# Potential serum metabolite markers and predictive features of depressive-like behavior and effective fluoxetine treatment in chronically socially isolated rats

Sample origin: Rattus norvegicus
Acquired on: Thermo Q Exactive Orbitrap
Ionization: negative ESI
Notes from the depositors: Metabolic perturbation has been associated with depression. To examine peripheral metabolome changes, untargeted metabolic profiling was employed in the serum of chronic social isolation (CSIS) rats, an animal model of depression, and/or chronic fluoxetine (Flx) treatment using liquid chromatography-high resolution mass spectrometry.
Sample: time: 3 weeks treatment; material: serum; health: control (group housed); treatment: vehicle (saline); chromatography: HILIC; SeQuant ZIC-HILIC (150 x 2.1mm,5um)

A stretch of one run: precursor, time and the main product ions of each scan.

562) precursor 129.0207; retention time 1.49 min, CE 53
<mz>85.0302 101.0254 129.0208</mz>
<y>1.00 0.34 0.52</y>

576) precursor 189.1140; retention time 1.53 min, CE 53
<mz>63.1473 81.1791 109.0310</mz>
<y>0.14 0.19 1.00</y>

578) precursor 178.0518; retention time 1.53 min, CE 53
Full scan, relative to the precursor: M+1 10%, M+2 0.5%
<mz>132.0467 134.0625 178.0519</mz>
<y>0.05 1.00 0.96</y>

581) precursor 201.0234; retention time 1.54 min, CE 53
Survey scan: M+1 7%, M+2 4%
<mz>79.9577 80.9655 106.0437 121.0673 201.0236</mz>
<y>0.37 0.03 0.22 1.00 0.50</y>

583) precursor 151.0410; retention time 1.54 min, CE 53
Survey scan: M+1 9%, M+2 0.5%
<mz>92.0228 92.0278 93.0309 95.0147 96.0180 108.0229 109.0263 122.0341 124.0134 136.0178 137.0211</mz>
<y>0.05 0.12 0.39 0.21 0.35 0.14 0.47 0.03 0.07 0.15 1.00</y>

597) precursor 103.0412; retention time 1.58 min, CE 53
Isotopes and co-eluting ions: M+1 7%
<mz>57.0343 59.0137 71.9157 73.0297 103.0412</mz>
<y>0.22 1.00 0.04 0.49 0.61</y>

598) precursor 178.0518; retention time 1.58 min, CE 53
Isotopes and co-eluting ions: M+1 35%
<mz>79.9576 80.9655 91.9742 96.9624 98.9919 99.0098 133.9125 135.0660 169.9853</mz>
<y>1.00 0.07 0.04 0.04 0.18 0.05 0.04 0.11 0.05</y>

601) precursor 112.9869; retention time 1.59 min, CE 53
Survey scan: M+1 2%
<mz>68.9958 112.9870</mz>
<y>1.00 0.04</y>

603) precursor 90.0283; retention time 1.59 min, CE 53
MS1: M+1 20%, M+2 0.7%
<mz>72.0174 88.0129 90.0285</mz>
<y>0.03 0.02 1.00</y>

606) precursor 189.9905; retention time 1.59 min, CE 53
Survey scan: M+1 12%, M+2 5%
<mz>79.9578 109.0261 109.0313 110.0343 189.9904</mz>
<y>0.12 0.10 0.09 1.00 0.22</y>

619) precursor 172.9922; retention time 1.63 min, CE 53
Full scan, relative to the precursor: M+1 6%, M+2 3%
<mz>79.9579 91.9757 93.0356 94.0387</mz>
<y>0.09 0.08 0.13 1.00</y>

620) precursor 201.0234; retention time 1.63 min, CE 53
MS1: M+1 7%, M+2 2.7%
<mz>79.9578 89.9089 91.9773 107.0476 114.8776 121.0676 122.0708</mz>
<y>0.35 0.11 0.10 0.22 0.10 0.14 1.00</y>
